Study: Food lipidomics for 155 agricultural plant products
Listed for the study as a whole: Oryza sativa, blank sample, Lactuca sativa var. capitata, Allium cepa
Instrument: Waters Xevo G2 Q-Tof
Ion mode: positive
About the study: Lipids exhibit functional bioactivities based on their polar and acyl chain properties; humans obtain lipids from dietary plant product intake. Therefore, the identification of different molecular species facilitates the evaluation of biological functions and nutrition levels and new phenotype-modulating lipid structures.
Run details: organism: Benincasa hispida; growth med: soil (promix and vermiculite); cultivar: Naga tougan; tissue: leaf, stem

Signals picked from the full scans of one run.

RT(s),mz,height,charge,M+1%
717,207.1588,4.7e2,-,-
717,301.2152,3.9e2,-,-
717,907.5398,3.6e2,-,-
717,170.1570,3.5e2,-,-
718,155.1168,6.1e2,-,-
718,129.1028,7.3e2,-,-
718,427.3738,6.4e2,-,-
718,156.1375,5.0e2,-,-
718,279.1566,3.9e2,-,-
718,893.5557,4.9e2,-,-
718,142.1247,4.0e2,-,-
719,689.4998,4.0e2,-,-
719,170.1349,1.0e3,-,-
719,714.5168,3.6e2,-,-
719,969.9313,3.6e2,-,-
719,111.0916,1.2e3,-,-
720,392.2851,4.6e2,-,-
720,871.5750,7.5e2,-,-
720,714.4982,5.7e2,-,-
720,894.5465,4.8e2,-,-
720,968.9429,4.2e2,-,-
720,137.1102,3.8e2,-,-
720,156.1410,3.4e2,-,-
721,128.1113,6.7e2,-,-
721,142.1206,3.8e2,-,-
721,892.8992,3.2e2,-,-
721,183.1457,5.8e2,-,-
721,712.5003,3.9e2,-,-
721,919.9282,4.8e2,-,-
721,436.3412,3.3e2,-,-
722,970.9481,5.7e2,-,-
722,219.1710,4.9e2,-,-
722,118.0871,3.5e2,-,-
722,279.0905,3.2e2,-,-
722,251.1812,3.2e2,-,-
722,114.0925,8.3e2,-,-
722,171.1496,8.2e2,-,-
722,392.2892,3.5e2,-,-
722,873.5989,3.3e2,-,-
722,139.1195,5.2e2,-,-
722,241.2026,4.8e2,-,-
722,537.4473,3.7e2,-,-
723,688.4749,5.4e2,-,-
723,207.1646,4.2e2,-,-
723,121.1233,3.8e2,-,-
723,183.1507,8.6e2,-,-
724,151.1231,6.8e2,-,-
724,155.1200,4.8e2,-,-
724,714.5060,4.7e2,-,-
724,893.5538,3.7e2,-,-
724,688.4884,8.6e2,1,47
725,301.2204,5.8e2,-,-
725,449.3441,4.2e2,-,-
725,712.4881,5.1e2,1,35
725,536.4384,5.4e2,-,-
725,128.1078,1.2e3,-,-
725,894.5498,6.1e2,-,-
725,155.1148,5.7e2,-,-
725,690.5071,5.2e2,-,-
725,756.5502,3.2e2,-,-
726,190.9582,9.4e2,-,-
726,139.1259,7.9e2,-,-
726,114.0888,9.9e2,-,-
726,155.1189,6.6e2,-,-
726,895.5356,3.6e2,-,-
727,392.2905,5.7e2,-,-
727,688.4885,5.0e2,-,-
727,183.1461,5.0e2,-,-
727,714.5238,3.5e2,-,-
727,711.4788,3.3e2,-,-
727,450.3544,7.7e2,-,-
727,338.3419,3.7e2,-,-
727,279.1633,3.3e2,-,-
728,301.2152,5.6e2,-,-
728,690.5098,6.2e2,1,37
728,142.1239,5.0e2,-,-
728,139.1223,3.8e2,-,-
728,872.5743,5.1e2,-,-
728,167.0379,4.1e2,-,-
729,207.1624,3.3e2,-,-
729,693.4447,4.5e2,-,-
729,158.1551,3.8e2,-,-
729,714.5130,7.2e2,-,-
730,207.1588,5.0e2,-,-
730,714.4911,4.2e2,-,-
730,199.1734,3.3e2,-,-
730,114.0877,6.4e2,-,-
730,171.1501,5.8e2,-,-
730,893.5463,6.9e2,-,-
730,338.3358,4.7e2,-,-
730,392.2742,4.3e2,-,-
730,536.4331,4.1e2,-,-
730,872.5579,4.5e2,-,-
730,129.0994,4.4e2,-,-
731,129.1050,5.5e2,-,-
731,758.5811,3.4e2,-,-
731,710.4741,3.4e2,-,-
731,207.1625,5.2e2,-,-
731,427.3741,9.3e2,-,-
731,871.5471,5.5e2,-,-
